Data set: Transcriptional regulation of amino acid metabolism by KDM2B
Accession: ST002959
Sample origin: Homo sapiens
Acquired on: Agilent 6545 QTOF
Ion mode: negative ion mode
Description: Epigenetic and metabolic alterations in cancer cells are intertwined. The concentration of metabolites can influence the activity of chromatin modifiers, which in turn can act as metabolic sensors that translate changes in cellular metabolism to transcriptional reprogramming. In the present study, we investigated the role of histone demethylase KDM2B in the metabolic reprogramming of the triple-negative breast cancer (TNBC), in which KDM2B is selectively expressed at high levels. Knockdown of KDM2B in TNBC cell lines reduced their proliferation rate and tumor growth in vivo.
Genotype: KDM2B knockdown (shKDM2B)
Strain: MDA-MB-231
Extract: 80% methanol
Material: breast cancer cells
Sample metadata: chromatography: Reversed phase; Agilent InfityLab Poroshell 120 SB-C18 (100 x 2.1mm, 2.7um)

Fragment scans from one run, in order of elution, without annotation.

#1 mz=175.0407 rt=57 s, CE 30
61.9869 (1), 72.9914 (1), 75.0071 (2), 100.0076 (6), 101.0035 (9), 118.9647 (8), 131.0148 (1), 145.0283 (3), 146.0259 (10), 146.9594 (100), 147.9625 (1), 175.0414 (25)

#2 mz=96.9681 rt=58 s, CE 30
52.0166 (2), 61.0123 (2), 67.0715 (2), 78.9574 (100), 79.9557 (11)

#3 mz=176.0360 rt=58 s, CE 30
61.9868 (16), 72.8989 (1), 75.0075 (3), 78.9574 (2), 92.9939 (2), 100.0069 (26), 101.0036 (100), 113.0008 (2), 117.0354 (3), 118.9650 (11), 130.0181 (2), 131.0137 (8), 132.0338 (4), 133.0296 (9), 145.0285 (6), 146.0259 (62), 146.9594 (98), 147.9630 (18), 148.9651 (5), 158.9248 (2), 174.0091 (6), 176.0362 (11)

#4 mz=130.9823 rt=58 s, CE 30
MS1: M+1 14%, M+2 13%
65.4635 (31), 71.1573 (46), 79.2905 (29), 85.7941 (31), 102.9879 (100), 115.9679 (29), 126.8297 (36)

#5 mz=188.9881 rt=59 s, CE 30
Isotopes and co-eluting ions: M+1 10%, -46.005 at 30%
98.9921 (1), 101.0038 (3), 101.9499 (2), 114.9875 (22), 115.9881 (2), 132.9175 (1), 142.9829 (100), 143.9837 (10), 145.0153 (1), 146.0109 (2)

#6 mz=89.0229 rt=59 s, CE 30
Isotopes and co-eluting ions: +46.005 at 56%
53.7378 (8), 60.9916 (15), 71.0589 (20), 89.0226 (100)

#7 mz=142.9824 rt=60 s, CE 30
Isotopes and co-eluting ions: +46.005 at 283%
85.0467 (7), 114.9874 (100), 115.9881 (17), 142.9830 (16)

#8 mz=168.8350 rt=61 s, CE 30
107.9345 (2), 140.9248 (2), 168.8347 (100)

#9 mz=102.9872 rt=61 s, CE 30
57.0333 (25), 69.9255 (100), 74.9921 (68)

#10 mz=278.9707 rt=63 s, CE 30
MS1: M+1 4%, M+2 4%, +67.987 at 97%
69.9854 (3), 75.0075 (100), 112.9837 (6), 142.9943 (51), 143.9839 (2)

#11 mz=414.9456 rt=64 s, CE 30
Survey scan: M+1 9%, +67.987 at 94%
75.0075 (37), 112.9838 (22), 142.9943 (100), 143.9987 (2), 180.9715 (1), 210.9677 (4), 278.9578 (2)

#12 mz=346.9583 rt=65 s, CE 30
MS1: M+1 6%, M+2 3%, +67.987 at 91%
75.0075 (49), 78.9581 (1), 112.9838 (20), 142.9944 (100), 143.9987 (2), 343.2202 (1)

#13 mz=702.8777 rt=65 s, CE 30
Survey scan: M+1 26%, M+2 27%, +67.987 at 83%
75.0075 (2), 112.9837 (20), 130.9825 (2), 142.9940 (8), 158.9779 (65), 159.9790 (4), 180.9715 (4), 210.9819 (1), 226.9659 (100), 227.9680 (10), 248.9588 (3), 254.9171 (1), 278.9710 (1), 294.9530 (17), 295.9552 (1), 322.9036 (1), 362.9388 (2), 452.8036 (2), 520.8004 (1)

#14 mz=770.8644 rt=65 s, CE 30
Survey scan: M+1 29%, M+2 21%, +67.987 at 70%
75.0068 (1), 112.9838 (33), 142.9946 (9), 158.9781 (48), 159.9790 (5), 180.9715 (5), 210.9819 (2), 226.9659 (100), 227.9683 (11), 234.9239 (2), 248.9594 (6), 278.9710 (2), 294.9532 (28), 295.9552 (3), 316.9497 (2), 322.9036 (2), 362.9388 (3), 390.8925 (2), 412.8828 (1), 467.1647 (1), 526.9417 (1), 645.1083 (2)

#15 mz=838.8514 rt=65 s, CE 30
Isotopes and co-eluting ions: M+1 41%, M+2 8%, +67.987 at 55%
64.0529 (2), 72.9007 (2), 112.9838 (51), 141.0646 (2), 142.9959 (9), 158.9779 (40), 159.9790 (3), 180.9715 (8), 226.9661 (100), 227.9682 (8), 248.9587 (14), 271.7473 (2), 278.9710 (3), 294.9536 (35), 295.9552 (3), 322.9036 (2), 362.9388 (5), 380.1247 (2), 390.8925 (4), 480.8773 (2), 688.4377 (2), 738.6205 (3)

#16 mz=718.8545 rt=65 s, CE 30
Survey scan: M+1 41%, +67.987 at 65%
75.0075 (5), 112.9838 (100), 113.9882 (2), 158.9784 (13), 174.9557 (32), 180.9715 (4), 226.9660 (20), 227.9649 (3), 234.9546 (3), 242.9451 (27), 294.9533 (3), 310.9304 (4), 344.8970 (5), 378.8552 (26), 446.8406 (58), 447.8456 (3), 452.8128 (4), 514.8323 (7), 532.7950 (14), 588.5697 (3), 644.7976 (7), 712.7770 (9)

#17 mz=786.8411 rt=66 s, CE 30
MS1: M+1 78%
112.9837 (100), 113.9883 (2), 158.9780 (9), 174.9559 (12), 180.9715 (6), 226.9663 (15), 242.9452 (15), 248.9588 (3), 294.9533 (3), 310.9304 (5), 344.8970 (3), 378.8625 (5), 446.8401 (41), 452.8128 (2), 496.5746 (3), 514.8356 (19), 520.8004 (3), 532.7955 (7), 582.7755 (6), 620.0779 (2), 712.7770 (7), 780.7646 (3)

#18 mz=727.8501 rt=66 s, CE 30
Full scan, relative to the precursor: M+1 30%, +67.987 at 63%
75.0075 (5), 102.9552 (3), 112.9838 (100), 114.9887 (5), 180.9719 (12), 248.9588 (8), 249.9641 (3), 250.9680 (2), 287.0166 (3), 384.8214 (3), 390.8925 (3), 408.8228 (5), 410.8136 (6), 452.8128 (6), 458.8777 (3), 470.8158 (5), 476.8025 (5), 478.8036 (6), 494.8160 (4), 526.8729 (3), 544.7753 (3), 594.8496 (3)

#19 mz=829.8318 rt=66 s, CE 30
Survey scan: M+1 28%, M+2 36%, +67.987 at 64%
75.0069 (5), 102.9552 (6), 112.9837 (100), 113.9883 (6), 336.3767 (4), 345.7674 (4), 448.7910 (4), 454.9130 (4), 620.0193 (4)

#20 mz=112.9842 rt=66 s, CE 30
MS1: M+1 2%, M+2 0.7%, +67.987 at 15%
68.9943 (37), 69.6970 (100), 79.8744 (17), 98.7217 (19)

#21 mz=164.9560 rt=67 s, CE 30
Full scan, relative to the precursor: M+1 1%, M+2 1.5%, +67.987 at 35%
78.9574 (14), 96.9684 (100), 164.9552 (1)

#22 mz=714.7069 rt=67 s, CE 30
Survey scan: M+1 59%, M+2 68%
78.9574 (6), 92.9268 (100), 94.9237 (68), 96.9684 (17), 154.9275 (7), 456.7500 (4), 458.7472 (3), 460.7950 (3), 486.7722 (5), 504.7885 (5), 508.7593 (5), 526.7665 (9), 540.7335 (7), 542.7308 (5), 544.7781 (20), 546.7222 (4), 566.7280 (2), 568.7167 (5), 584.7286 (3), 586.7186 (3), 588.7189 (49), 606.7213 (6)

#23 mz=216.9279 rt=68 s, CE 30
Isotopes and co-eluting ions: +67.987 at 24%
78.9575 (29), 96.9684 (100), 156.9238 (1), 198.9183 (11)

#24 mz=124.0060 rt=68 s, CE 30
53.7224 (6), 68.5356 (7), 79.3026 (7), 79.9562 (44), 86.2382 (6), 124.0056 (100)

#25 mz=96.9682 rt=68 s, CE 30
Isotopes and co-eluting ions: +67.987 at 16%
66.7264 (1), 78.9574 (100), 96.9682 (18)

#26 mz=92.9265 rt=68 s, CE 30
65.5761 (1), 65.7998 (1), 73.9280 (1), 92.9267 (100)

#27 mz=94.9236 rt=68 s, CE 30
72.0886 (1), 84.2299 (1), 86.4475 (1), 94.9236 (100)

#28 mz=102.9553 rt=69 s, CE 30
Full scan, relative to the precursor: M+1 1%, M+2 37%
70.8231 (72), 71.7554 (67), 72.8989 (63), 74.9607 (100)

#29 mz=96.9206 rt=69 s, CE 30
78.9574 (100), 96.9204 (25)

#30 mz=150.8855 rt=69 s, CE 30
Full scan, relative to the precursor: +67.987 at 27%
92.9267 (100)

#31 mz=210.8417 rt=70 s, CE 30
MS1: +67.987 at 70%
92.9267 (98), 94.9236 (100), 150.8854 (1), 152.8825 (3)

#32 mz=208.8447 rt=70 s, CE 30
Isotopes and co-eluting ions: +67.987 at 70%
92.9267 (100), 150.8856 (2)

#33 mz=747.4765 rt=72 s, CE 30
69.8933 (8), 92.9266 (100), 94.9235 (62), 96.9203 (7), 150.8858 (10), 152.8830 (6), 154.8800 (3), 208.8444 (4), 210.8424 (4), 266.8055 (7), 268.8008 (11), 270.7986 (8), 324.7664 (2), 346.2069 (2), 350.7855 (2), 432.7239 (2), 456.7500 (3), 501.8112 (2), 514.7104 (4), 516.6987 (4), 572.6738 (2), 724.5078 (2)

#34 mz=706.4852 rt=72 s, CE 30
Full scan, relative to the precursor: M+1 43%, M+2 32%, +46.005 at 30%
92.9267 (100), 94.9236 (62), 96.9203 (9), 150.8855 (10), 152.8827 (8), 208.8444 (5), 210.8424 (3), 266.8034 (8), 268.8024 (10), 270.7980 (5), 352.7818 (5), 354.7763 (3), 374.7692 (3), 376.7659 (4), 432.7255 (8), 434.7193 (17), 436.7216 (6), 456.7500 (4), 458.7472 (6), 492.6785 (9), 494.6804 (6), 516.7083 (11)

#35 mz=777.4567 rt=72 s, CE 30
92.9267 (100), 94.9237 (53), 96.9204 (7), 119.9518 (3), 123.8721 (3), 124.0056 (4), 134.1336 (3), 145.0600 (4), 150.8856 (3), 166.0217 (3), 217.7596 (3), 228.7734 (3), 266.8020 (3), 268.8014 (4), 352.7881 (3), 497.4470 (3), 505.8224 (4), 507.8245 (5), 565.7823 (7), 589.8041 (8)

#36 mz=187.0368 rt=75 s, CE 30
66.9201 (16), 78.9574 (21), 88.0386 (100), 96.9684 (26), 128.0345 (24), 130.0617 (66), 145.9975 (50)

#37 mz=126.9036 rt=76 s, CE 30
70.2614 (1), 126.9042 (100)

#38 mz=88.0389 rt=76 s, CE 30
50.3643 (4), 60.9916 (4), 68.3686 (4), 70.1106 (3), 71.3827 (9), 84.3415 (4), 88.0389 (100)

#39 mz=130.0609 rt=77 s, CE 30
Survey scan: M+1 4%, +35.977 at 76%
54.3851 (4), 54.8379 (4), 60.7551 (6), 63.0358 (4), 70.8288 (12), 88.0389 (100), 89.0424 (6)

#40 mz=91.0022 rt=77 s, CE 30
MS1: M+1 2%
52.6834 (19), 59.8222 (20), 66.2461 (19), 72.0323 (42), 72.9916 (100), 76.8306 (20), 89.3044 (18)

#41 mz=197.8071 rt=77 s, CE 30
78.9575 (10), 96.9684 (1), 98.9724 (1), 160.8404 (27), 161.8419 (2), 162.8382 (73), 163.8380 (2), 197.8083 (100)

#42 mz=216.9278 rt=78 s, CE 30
78.9574 (30), 88.0388 (1), 96.9683 (100), 156.9236 (2), 168.0427 (3), 173.0915 (1), 198.9185 (10)

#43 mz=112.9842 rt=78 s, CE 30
52.0120 (1), 68.9943 (100), 82.8961 (1), 112.9847 (5)

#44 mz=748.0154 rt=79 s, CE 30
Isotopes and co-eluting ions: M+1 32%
78.9574 (19), 92.9265 (42), 94.9234 (33), 198.9159 (15), 238.9109 (30), 240.9280 (17), 262.9097 (41), 280.8544 (9), 282.0365 (28), 300.0490 (10), 312.9474 (10), 322.9301 (29), 355.9326 (13), 363.9574 (11), 401.9937 (100), 424.9746 (35), 444.0043 (39), 495.0262 (29), 585.0499 (37), 607.0333 (16), 628.0620 (96), 650.0319 (12)

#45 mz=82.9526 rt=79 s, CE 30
66.9576 (4), 82.9527 (100)

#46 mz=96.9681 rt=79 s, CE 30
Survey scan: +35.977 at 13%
78.9574 (100), 96.9684 (20)

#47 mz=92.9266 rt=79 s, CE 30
92.9267 (100)

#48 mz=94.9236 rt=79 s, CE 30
55.0686 (1), 61.6814 (1), 72.2719 (2), 72.4014 (1), 94.9236 (100)

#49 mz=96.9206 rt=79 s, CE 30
78.9574 (100)

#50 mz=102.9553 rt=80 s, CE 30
56.0514 (60), 64.7055 (62), 74.0234 (67), 74.9600 (100)

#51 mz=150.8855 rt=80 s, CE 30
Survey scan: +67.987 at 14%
92.9267 (100)

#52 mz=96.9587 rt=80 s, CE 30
78.9574 (100)

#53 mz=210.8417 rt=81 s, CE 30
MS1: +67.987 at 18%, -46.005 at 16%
92.9267 (96), 94.9236 (100), 112.9837 (1), 152.8829 (3)

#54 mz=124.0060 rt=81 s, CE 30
54.4826 (7), 68.6429 (6), 70.1930 (19), 79.9557 (44), 124.0057 (100)

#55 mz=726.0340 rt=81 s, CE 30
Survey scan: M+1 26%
78.9574 (16), 92.9266 (48), 94.9238 (29), 198.9159 (13), 216.9299 (7), 240.9280 (11), 282.0367 (16), 300.0490 (8), 300.9482 (8), 312.9474 (15), 323.0302 (9), 384.9861 (17), 401.9938 (70), 402.9976 (8), 424.9749 (42), 444.0055 (34), 495.0143 (28), 549.0334 (7), 585.0494 (38), 606.0702 (26), 628.0623 (100), 629.0644 (13)

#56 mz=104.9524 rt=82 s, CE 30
59.0125 (24), 72.9917 (100), 75.0075 (17)

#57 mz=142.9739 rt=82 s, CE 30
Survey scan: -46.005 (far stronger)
75.0075 (88), 80.9723 (83), 82.8832 (100), 122.0538 (86)

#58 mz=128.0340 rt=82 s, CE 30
50.7455 (12), 66.1164 (15), 69.6017 (100), 79.6204 (10), 93.3385 (14), 115.6582 (11), 119.4289 (10), 128.0331 (40)

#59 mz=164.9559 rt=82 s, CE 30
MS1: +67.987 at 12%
75.0075 (1), 78.9575 (15), 80.9633 (2), 96.9684 (100), 101.0229 (1), 105.0179 (7)

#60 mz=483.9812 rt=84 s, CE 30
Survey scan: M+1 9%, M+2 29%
78.9572 (19), 96.9684 (1), 134.0462 (7), 158.9246 (8), 180.9063 (1), 192.9899 (1), 198.9185 (3), 211.0020 (6), 272.9579 (1), 294.9388 (10), 312.9474 (71), 313.9514 (2), 328.0444 (6), 346.0541 (27), 347.0582 (1), 408.0083 (2), 424.9749 (1), 426.0240 (10), 429.9958 (44), 430.9952 (4), 448.0073 (100), 449.0073 (8)

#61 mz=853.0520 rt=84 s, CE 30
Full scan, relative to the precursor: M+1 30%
78.9572 (11), 92.9267 (1), 96.9684 (1), 134.0454 (27), 158.9249 (27), 272.9580 (2), 290.9680 (2), 328.0441 (29), 329.0494 (2), 346.0542 (1), 408.0090 (15), 409.0110 (2), 426.0239 (100), 427.0259 (7)

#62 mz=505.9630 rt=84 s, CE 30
78.9572 (16), 96.9682 (2), 134.0465 (7), 136.9166 (1), 158.9248 (100), 174.9797 (2), 176.9347 (17), 214.0139 (1), 238.8907 (7), 272.9581 (12), 294.9406 (1), 312.9476 (14), 328.0440 (6), 346.0541 (3), 408.0087 (32), 409.0116 (2), 426.0238 (17), 427.0270 (1), 429.9960 (9), 448.0076 (30), 449.0072 (2), 487.9771 (3)

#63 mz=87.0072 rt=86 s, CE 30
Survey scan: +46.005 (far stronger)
59.8257 (11), 61.3059 (9), 63.1551 (13), 64.3946 (10), 82.3433 (11), 87.0073 (100)
